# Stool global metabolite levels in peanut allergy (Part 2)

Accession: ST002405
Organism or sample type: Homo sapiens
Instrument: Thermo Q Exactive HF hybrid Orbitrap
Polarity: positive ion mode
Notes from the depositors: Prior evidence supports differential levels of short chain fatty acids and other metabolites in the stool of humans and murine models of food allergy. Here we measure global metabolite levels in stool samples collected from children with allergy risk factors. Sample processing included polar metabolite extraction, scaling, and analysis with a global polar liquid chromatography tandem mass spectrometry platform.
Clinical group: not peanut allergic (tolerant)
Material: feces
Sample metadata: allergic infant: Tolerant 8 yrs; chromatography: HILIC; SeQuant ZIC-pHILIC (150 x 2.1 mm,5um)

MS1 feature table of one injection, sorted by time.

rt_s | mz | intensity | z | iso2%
378 | 146.118 | 1.6e5 | - | -
378 | 211.108 | 1.1e5 | - | -
378 | 380.153 | 1.0e5 | - | -
380 | 274.130 | 3.7e5 | - | -
380 | 184.072 | 3.1e5 | - | -
380 | 260.162 | 2.9e5 | - | -
380 | 246.098 | 2.4e5 | - | -
380 | 162.059 | 2.2e5 | - | -
380 | 116.071 | 2.0e5 | - | -
380 | 203.092 | 1.5e5 | - | -
380 | 189.027 | 1.4e5 | - | -
380 | 176.071 | 1.4e5 | - | -
380 | 136.076 | 1.2e5 | - | -
380 | 190.050 | 1.1e5 | - | -
380 | 227.139 | 1.1e5 | - | -
380 | 371.194 | 1.1e5 | - | -
381 | 245.095 | 4.5e5 | - | -
381 | 132.102 | 1.1e5 | - | -
383 | 173.129 | 1.1e5 | - | -
383 | 150.113 | 1.1e5 | - | -
384 | 246.135 | 2.3e5 | - | -
384 | 126.092 | 1.3e5 | - | -
385 | 224.113 | 2.9e5 | - | -
385 | 81.034 | 2.4e5 | - | -
385 | 225.123 | 1.5e5 | - | -
385 | 212.128 | 1.2e5 | - | -
385 | 332.136 | 1.2e5 | - | -
385 | 256.128 | 1.2e5 | - | -
387 | 245.096 | 6.4e5 | 1 | -
387 | 117.055 | 3.4e5 | - | -
387 | 185.081 | 3.3e5 | - | -
387 | 146.061 | 3.0e5 | - | -
387 | 285.132 | 2.8e5 | - | -
387 | 209.103 | 2.2e5 | - | -
387 | 216.123 | 2.1e5 | - | -
387 | 152.071 | 2.0e5 | - | -
387 | 278.122 | 1.8e5 | - | -
387 | 348.142 | 1.7e5 | - | -
387 | 225.124 | 1.7e5 | - | -
387 | 189.076 | 1.4e5 | - | -
387 | 158.097 | 1.3e5 | - | -
387 | 177.103 | 1.3e5 | - | -
387 | 198.113 | 1.2e5 | - | -
387 | 296.060 | 1.1e5 | - | -
387 | 126.055 | 1.1e5 | - | -
388 | 215.140 | 5.4e5 | - | -
388 | 198.076 | 4.7e5 | - | -
388 | 171.149 | 3.7e5 | - | -
388 | 302.161 | 3.6e5 | - | -
388 | 267.124 | 2.6e5 | - | -
388 | 210.113 | 2.6e5 | - | -
388 | 267.122 | 2.6e5 | - | -
388 | 208.061 | 2.0e5 | - | -
388 | 285.135 | 2.0e5 | - | -
388 | 149.093 | 1.9e5 | - | -
388 | 113.060 | 1.7e5 | - | -
388 | 348.146 | 1.7e5 | - | -
388 | 332.132 | 1.5e5 | - | -
388 | 238.128 | 1.4e5 | - | -
388 | 306.156 | 1.3e5 | - | -
388 | 309.143 | 1.3e5 | - | -
388 | 211.108 | 1.3e5 | - | -
388 | 261.146 | 1.2e5 | - | -
390 | 229.041 | 6.6e5 | - | -
390 | 224.092 | 6.2e5 | - | -
390 | 216.087 | 4.9e5 | - | -
390 | 302.158 | 3.6e5 | - | -
390 | 231.051 | 2.8e5 | - | -
390 | 316.140 | 2.8e5 | - | -
390 | 173.081 | 2.1e5 | - | -
390 | 163.097 | 2.0e5 | - | -
390 | 261.095 | 1.7e5 | - | -
390 | 192.087 | 1.4e5 | - | -
390 | 195.077 | 1.4e5 | - | -
390 | 273.145 | 1.3e5 | - | -
390 | 295.130 | 1.3e5 | - | -
390 | 228.098 | 1.3e5 | - | -
390 | 240.099 | 1.3e5 | - | -
390 | 349.162 | 1.2e5 | - | -
390 | 221.092 | 1.1e5 | - | -
391 | 228.087 | 3.5e5 | - | -
391 | 325.174 | 2.7e5 | - | -
391 | 260.093 | 2.1e5 | - | -
391 | 210.076 | 2.1e5 | - | -
391 | 232.081 | 1.9e5 | - | -
391 | 323.198 | 1.4e5 | - | -
391 | 237.088 | 1.3e5 | - | -
391 | 208.097 | 1.2e5 | - | -
391 | 211.119 | 1.1e5 | - | -
391 | 124.076 | 1.0e5 | - | -
391 | 240.097 | 1.0e5 | - | -
392 | 228.086 | 3.0e5 | - | -
392 | 316.138 | 2.9e5 | - | -
392 | 232.082 | 2.1e5 | - | -
392 | 260.091 | 1.8e5 | - | -
392 | 243.105 | 1.8e5 | - | -
392 | 349.159 | 1.6e5 | - | -
392 | 195.113 | 1.5e5 | - | -
392 | 258.146 | 1.2e5 | - | -
394 | 99.045 | 4.5e5 | - | -
394 | 234.097 | 3.4e5 | - | -
394 | 237.086 | 2.4e5 | - | -
394 | 227.103 | 2.3e5 | - | -
394 | 164.071 | 2.3e5 | - | -
394 | 228.124 | 1.8e5 | - | -
394 | 172.108 | 1.8e5 | - | -
394 | 214.091 | 1.7e5 | - | -
394 | 199.061 | 1.2e5 | - | -
395 | 187.108 | 5.0e5 | - | -
395 | 137.046 | 4.4e5 | - | -
395 | 268.117 | 2.7e5 | - | -
395 | 325.177 | 2.6e5 | 1 | -
395 | 112.040 | 2.6e5 | - | -
395 | 216.124 | 2.1e5 | - | -
395 | 269.114 | 1.6e5 | - | -
395 | 214.118 | 1.6e5 | - | -
395 | 258.144 | 1.3e5 | - | -
395 | 194.140 | 1.2e5 | - | -
396 | 234.133 | 5.6e5 | - | -
396 | 213.087 | 5.0e5 | - | -
396 | 229.118 | 2.8e5 | - | -
396 | 130.087 | 2.1e5 | - | -
396 | 264.097 | 2.0e5 | - | -
396 | 182.102 | 1.8e5 | - | -
396 | 201.095 | 1.7e5 | - | -
396 | 323.195 | 1.6e5 | - | -
396 | 165.055 | 1.6e5 | - | -
396 | 238.109 | 1.5e5 | - | -
396 | 187.072 | 1.3e5 | - | -
396 | 231.170 | 1.3e5 | - | -
396 | 220.154 | 1.2e5 | - | -
396 | 130.123 | 1.1e5 | - | -
398 | 167.070 | 4.2e5 | - | -
398 | 199.072 | 3.3e5 | - | -
398 | 90.056 | 3.2e5 | - | -
398 | 268.119 | 3.0e5 | - | -
398 | 209.092 | 3.0e5 | - | -
398 | 201.087 | 2.6e5 | - | -
398 | 256.130 | 1.9e5 | - | -
398 | 254.124 | 1.9e5 | - | -
398 | 166.111 | 1.9e5 | - | -
398 | 264.099 | 1.7e5 | - | -
398 | 213.099 | 1.7e5 | - | -
398 | 270.135 | 1.7e5 | - | -
398 | 180.066 | 1.5e5 | - | -
398 | 213.123 | 1.4e5 | - | -
398 | 113.060 | 1.3e5 | - | -
398 | 254.139 | 1.3e5 | - | -
398 | 239.139 | 1.3e5 | - | -
398 | 242.114 | 1.2e5 | - | -
398 | 222.134 | 1.2e5 | - | -
398 | 231.171 | 1.2e5 | - | -
398 | 249.144 | 1.1e5 | - | -
398 | 206.085 | 1.0e5 | - | -
398 | 354.287 | 1.0e5 | - | -
399 | 159.077 | 6.7e5 | - | -
399 | 234.134 | 4.2e5 | - | -
399 | 272.114 | 2.6e5 | - | -
399 | 227.104 | 2.6e5 | - | -
399 | 293.184 | 2.2e5 | - | -
399 | 241.089 | 1.9e5 | - | -
399 | 308.198 | 1.6e5 | - | -
399 | 88.076 | 1.6e5 | - | -
399 | 245.101 | 1.4e5 | - | -
401 | 296.114 | 2.5e5 | - | -
401 | 166.112 | 1.7e5 | - | -
401 | 210.076 | 1.4e5 | - | -
401 | 334.148 | 1.4e5 | - | -
401 | 201.033 | 1.1e5 | - | -
401 | 193.098 | 1.1e5 | - | -
402 | 86.061 | 3.8e5 | - | -
402 | 296.111 | 2.7e5 | - | -
402 | 245.112 | 2.5e5 | - | -
402 | 111.045 | 2.4e5 | - | -
402 | 221.122 | 2.1e5 | - | -
402 | 155.090 | 1.9e5 | - | -
402 | 270.132 | 1.8e5 | - | -
402 | 161.081 | 1.7e5 | - | -
402 | 224.114 | 1.7e5 | - | -
402 | 216.107 | 1.5e5 | - | -
402 | 473.243 | 1.5e5 | - | -
402 | 210.099 | 1.3e5 | - | -
402 | 188.055 | 1.3e5 | - | -
402 | 202.144 | 1.3e5 | - | -
402 | 255.146 | 1.2e5 | - | -
402 | 100.040 | 1.0e5 | - | -
404 | 186.113 | 4.9e5 | - | -
404 | 205.118 | 2.9e5 | - | -
404 | 293.187 | 2.5e5 | - | -
404 | 206.139 | 2.1e5 | - | -
404 | 252.145 | 2.0e5 | - | -
404 | 239.140 | 1.8e5 | - | -
404 | 198.113 | 1.7e5 | - | -
404 | 184.108 | 1.6e5 | - | -
404 | 342.153 | 1.5e5 | - | -
404 | 102.056 | 1.5e5 | - | -
404 | 308.195 | 1.4e5 | - | -
404 | 379.293 | 1.4e5 | - | -
404 | 217.082 | 1.3e5 | - | -
404 | 311.072 | 1.1e5 | - | -
